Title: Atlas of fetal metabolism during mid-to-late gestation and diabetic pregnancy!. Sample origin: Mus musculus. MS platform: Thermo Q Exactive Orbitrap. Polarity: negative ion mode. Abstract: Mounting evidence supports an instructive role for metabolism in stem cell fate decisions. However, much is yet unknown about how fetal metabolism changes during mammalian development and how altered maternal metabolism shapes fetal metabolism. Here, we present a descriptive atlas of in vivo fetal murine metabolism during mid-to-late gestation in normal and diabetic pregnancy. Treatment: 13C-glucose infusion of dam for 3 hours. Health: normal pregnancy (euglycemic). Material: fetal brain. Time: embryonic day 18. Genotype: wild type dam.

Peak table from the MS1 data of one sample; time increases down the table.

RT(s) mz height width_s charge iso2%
95 291.1219 9.8e4 15 - -
95 278.2625 9.3e4 27 - -
95 391.2454 8.4e4 24 - -
95 270.2058 7.3e4 12 - -
95 255.3400 6.0e4 21 - -
95 344.2780 6.0e4 24 - -
95 357.1709 5.9e4 24 - -
95 806.5488 5.8e4 30 - -
95 279.8873 5.5e4 27 - -
95 358.2397 5.3e4 21 - -
95 341.2671 5.3e4 24 - -
95 294.2782 5.1e4 24 - -
95 84.9460 4.7e4 18 - -
95 277.2154 4.5e4 21 - -
95 281.1999 4.0e4 21 - -
98 276.2312 2.2e5 24 - -
98 185.1524 2.1e5 15 - -
98 340.2459 2.0e5 24 - -
98 341.2411 2.0e5 21 - -
98 326.2668 1.8e5 21 - -
98 385.1626 1.4e5 21 - -
98 355.1653 1.3e5 21 - -
98 269.1375 1.3e5 24 - -
98 341.2779 1.1e5 27 - -
98 299.2564 9.6e4 21 - -
98 244.1353 9.2e4 15 - -
98 322.2361 9.1e4 27 - -
98 307.2732 8.5e4 18 - -
98 763.5544 8.2e4 30 1 -
98 308.2209 7.9e4 21 - -
98 70.3164 7.5e4 24 - -
98 524.2944 7.2e4 24 - -
98 268.2622 5.3e4 24 - -
98 313.2358 5.1e4 27 - -
98 804.5695 5.0e4 24 - -
98 290.2093 4.9e4 12 - -
98 197.1523 4.9e4 21 - -
98 223.0264 4.5e4 36 - -
98 252.2306 4.4e4 21 - -
98 776.5416 4.3e4 27 - -
101 265.1058 2.2e5 18 - -
101 198.1840 1.6e5 21 - -
101 280.3295 1.5e5 21 - -
101 280.3016 1.4e5 30 - -
101 599.3153 1.4e5 30 - -
101 278.1941 1.1e5 24 - -
101 283.2077 1.1e5 27 - -
101 253.1427 1.0e5 15 - -
101 401.1570 9.2e4 21 - -
101 619.2838 8.4e4 21 - -
101 169.1210 8.3e4 27 - -
101 211.1317 8.2e4 27 - -
101 323.2675 7.8e4 24 - -
101 789.5080 6.3e4 12 - -
101 254.2014 5.4e4 24 - -
101 806.5838 4.5e4 33 - -
101 210.1476 4.4e4 18 - -
101 256.1884 4.1e4 18 - -
105 500.2737 1.7e5 21 1 -
105 409.2326 1.6e5 24 1 -
105 155.1054 1.6e5 21 - -
105 280.2275 1.1e5 24 - -
105 823.5738 8.7e4 39 - -
105 464.3106 8.6e4 24 - -
105 187.1316 7.9e4 30 - -
105 462.2952 6.7e4 18 - -
105 512.2641 5.6e4 15 - -
105 349.2355 4.4e4 15 - -
105 213.1472 4.3e4 18 - -
107 554.3046 1.8e5 18 1 -
107 436.2793 1.7e5 24 - -
107 163.0742 1.5e5 15 - -
107 148.9502 1.4e5 18 - -
107 233.0745 1.4e5 15 - -
107 328.2468 1.3e5 18 - -
107 141.0899 1.3e5 21 - -
107 277.1539 8.7e4 12 - -
107 185.1159 7.2e4 27 - -
107 580.3206 7.1e4 18 - -
107 200.0907 5.3e4 21 - -
107 278.1997 5.1e4 21 - -
107 217.1424 4.6e4 15 - -
107 236.0577 4.5e4 12 - -
107 393.2745 3.9e4 27 - -
110 173.1161 1.9e5 21 - -
110 465.1407 1.5e5 15 - -
110 242.1742 1.4e5 15 - -
110 243.1691 1.3e5 15 - -
110 280.1356 1.3e5 30 - -
110 257.1373 1.1e5 18 - -
110 213.0130 6.6e4 24 - -
110 187.0952 6.0e4 30 - -
110 540.3260 5.3e4 15 - -
110 182.9787 4.5e4 21 - -
110 227.1268 4.3e4 24 - -
110 182.8962 4.2e4 53 - -
110 89.0408 4.0e4 117 - -
110 450.2589 3.8e4 15 - -
113 239.1744 1.8e5 12 - -
113 528.2890 1.6e5 18 1 -
